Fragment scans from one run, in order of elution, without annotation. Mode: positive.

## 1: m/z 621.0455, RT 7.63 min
146.8769 16
149.0962 19
163.1118 53
165.0905 260
173.1345 15
177.0915 33
191.1064 55
195.0359 40
205.1221 38
219.1366 31
232.9832 17
233.1547 37
247.1694 24
250.9954 28
289.2169 18
303.2312 31
324.9079 50
331.2641 17
342.9184 42
371.0522 64
411.3553 22
427.0135 162
429.3326 18
429.3738 999
445.0242 159
602.5226 21
603.0343 195
621.0435 410

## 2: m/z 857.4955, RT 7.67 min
184.0732 144
195.0360 127
411.0445 12
658.5865 16
663.0850 10
754.5532 25
774.6375 346
799.5043 13
799.6662 999
857.4886 168

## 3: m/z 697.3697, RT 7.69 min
263.2346 22
323.3302 40
337.2695 22
339.2951 32
341.2998 14
527.4824 55
545.4870 44
582.5428 16
601.4764 10
601.5190 999
619.1697 41
619.4926 19
619.5308 544
655.1818 19
680.3336 13
697.3643 618

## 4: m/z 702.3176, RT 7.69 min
311.3058 25
312.2985 18
323.3320 53
337.2699 21
337.2834 14
337.3101 13
340.0052 27
527.4857 45
545.4948 36
580.5207 19
582.5230 17
582.5496 46
583.5127 17
601.5193 912
604.5294 14
619.0154 36
619.1707 40
619.4083 26
619.5292 561
667.2128 12
696.6446 16
697.1988 20
697.3660 999
697.4426 33
697.4756 12
697.5914 18
697.6530 117
702.3212 410

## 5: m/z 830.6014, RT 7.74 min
184.0737 519
385.2744 48
446.3405 26
618.0057 25
619.0098 12
647.5015 15
689.5835 24
770.5339 40
771.5023 18
787.5531 43
795.6754 60
811.1158 15
812.0360 12
813.6881 999
830.5985 836

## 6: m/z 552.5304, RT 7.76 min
184.0780 12
252.2681 65
264.2682 999
265.2493 29
282.2807 282
358.1976 13
504.5184 25
534.5266 356
552.5306 682

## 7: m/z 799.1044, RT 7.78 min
184.0732 133
217.0178 315
393.0363 17
411.0472 556
587.0546 122
605.0740 222
781.0822 58
790.6352 999
799.1035 100

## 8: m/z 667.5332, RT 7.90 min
252.2689 14
264.2683 138
282.2812 21
295.1952 73
311.2940 67
312.2965 54
313.2077 53
313.2744 109
323.2272 12
336.1880 14
339.2924 136
351.2429 15
369.2393 23
551.4378 12
577.5201 299
600.6002 13
607.4617 144
612.6106 57
630.5814 12
630.6166 397
630.9670 10
648.4491 31
648.5540 16
648.5922 78
648.6298 15
665.4187 14
665.5060 13
667.5252 999

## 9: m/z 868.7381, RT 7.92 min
184.0732 23
649.5180 31
773.5175 35
792.6747 33
800.6528 164
810.6031 21
832.1957 29
832.5735 65
832.6667 999

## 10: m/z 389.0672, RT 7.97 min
116.9681 143
134.9784 29
152.9885 23
195.0358 999
310.9974 13
329.0078 38
371.0554 292
389.0662 79

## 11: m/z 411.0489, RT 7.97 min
195.0359 194
217.0180 999
371.0525 37
411.0474 178

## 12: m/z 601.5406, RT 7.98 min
184.8551 17
195.0361 352
217.0183 46
268.9493 46
286.9568 12
295.0017 14
310.9964 82
313.2747 16
329.0084 184
339.2880 16
353.0425 40
369.8889 13
371.0128 11
371.0559 999
411.0453 31
565.0809 62
601.5400 561

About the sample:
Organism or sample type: Mus musculus
Method: QTOF positive mode
Treatment: Mediterranean diet (maternal)
Time: 10.4 months of age
Material: plasma
Dataset: Metabolomics Workbench ST000779 - GNPS - Lipidomics pilot project for mice exposure to bisphenol A and high fat diets
Repository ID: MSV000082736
